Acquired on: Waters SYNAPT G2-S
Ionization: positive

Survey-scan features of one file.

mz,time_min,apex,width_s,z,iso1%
175.097,11.31,4.2e2,20,-,-
343.171,11.31,3.6e2,115,-,-
802.797,11.31,3.4e2,51,-,-
818.764,11.31,3.2e2,87,-,-
166.134,11.31,2.7e2,75,-,-
250.867,11.31,2.4e2,79,-,-
141.102,11.31,2.3e2,16,-,-
471.285,11.31,2.2e2,20,-,-
610.188,11.31,2.1e2,44,-,-
106.064,11.31,1.8e2,32,-,-
120.080,11.31,1.8e2,56,-,-
216.147,11.31,1.4e2,32,-,-
152.118,11.36,5.3e2,119,-,-
786.820,11.36,3.3e2,87,-,-
329.197,11.36,3.1e2,56,-,-
289.152,11.42,3.3e2,56,-,-
130.159,11.42,3.2e2,106,-,-
114.893,11.42,2.6e2,67,-,-
152.106,11.42,2.6e2,183,-,-
192.174,11.42,2.4e2,67,-,-
126.086,11.42,2.1e2,59,-,-
336.127,11.42,1.8e2,28,-,-
138.102,11.50,1.1e3,146,-,-
216.125,11.50,4.0e2,39,-,-
530.849,11.50,3.1e2,24,-,-
175.084,11.50,2.9e2,44,-,-
698.769,11.50,2.6e2,52,-,-
203.129,11.50,2.5e2,72,-,-
188.116,11.50,2.4e2,24,-,-
761.567,11.50,2.0e2,39,-,-
702.852,11.50,2.0e2,83,-,-
272.188,11.50,1.8e2,32,-,-
357.146,11.56,9.2e2,31,1,20
177.113,11.56,6.5e2,39,-,-
138.091,11.56,3.5e2,67,-,-
167.080,11.56,3.0e2,103,-,-
656.790,11.56,2.5e2,36,-,-
260.899,11.56,2.5e2,28,-,-
178.158,11.56,2.3e2,100,-,-
152.062,11.56,2.1e2,41,-,-
682.798,11.56,2.0e2,31,-,-
349.180,11.56,2.0e2,28,-,-
166.108,11.63,3.8e2,139,-,-
313.161,11.63,3.8e2,90,-,-
614.806,11.63,3.6e2,139,-,-
425.131,11.63,2.7e2,31,-,-
734.797,11.63,2.5e2,56,-,-
136.048,11.63,2.0e2,32,-,-
705.127,11.69,1.4e3,16,-,-
706.129,11.69,1.0e3,16,-,-
373.118,11.69,6.1e2,24,-,-
381.108,11.69,5.7e2,168,-,-
546.820,11.69,2.9e2,56,-,-
307.186,11.69,2.8e2,68,-,-
370.867,11.69,2.8e2,28,-,-
245.114,11.69,2.5e2,52,-,-
257.100,11.69,2.4e2,59,-,-
167.091,11.69,2.2e2,72,-,-
631.107,11.77,1.7e3,20,-,-
633.107,11.77,8.7e2,12,-,-
155.154,11.77,4.0e2,155,-,-
283.223,11.77,3.2e2,56,-,-
126.065,11.77,2.6e2,95,-,-
218.128,11.77,2.5e2,39,-,-
156.080,11.77,2.5e2,72,-,-
162.127,11.77,2.3e2,23,-,-
399.304,11.77,1.5e2,51,-,-
469.326,11.83,6.1e2,24,-,-
485.301,11.83,4.9e2,28,-,-
355.151,11.83,4.5e2,28,-,-
309.201,11.83,1.7e2,56,-,-
150.066,11.83,1.7e2,28,-,-
677.439,11.88,2.2e2,16,-,-
136.112,11.96,8.1e2,235,-,-
758.216,11.96,7.1e2,31,1,53
331.208,11.96,6.6e2,123,-,-
231.122,11.96,5.5e2,47,-,-
759.210,11.96,5.2e2,24,-,-
259.151,11.96,3.9e2,159,-,-
781.149,11.96,3.3e2,23,-,-
284.332,11.96,2.2e2,56,-,-
173.106,11.96,2.0e2,51,-,-
166.122,11.96,1.7e2,28,-,-
550.627,12.02,6.4e2,16,-,-
779.145,12.02,4.7e2,24,-,-
302.078,12.02,3.5e2,98,-,-
708.809,12.02,3.4e2,36,-,-
642.816,12.02,2.2e2,39,-,-
175.123,12.02,2.0e2,43,-,-
205.107,12.02,1.9e2,47,-,-
137.107,12.10,1.0e3,151,-,-
230.142,12.10,9.6e2,223,-,-
377.118,12.10,4.6e2,127,-,-
421.143,12.10,3.9e2,164,-,-
127.086,12.10,2.5e2,91,-,-
379.904,12.10,2.4e2,23,-,-
262.135,12.10,2.1e2,39,-,-
208.144,12.10,1.8e2,31,-,-
176.107,12.10,1.8e2,31,-,-
191.129,12.15,4.0e2,28,-,-
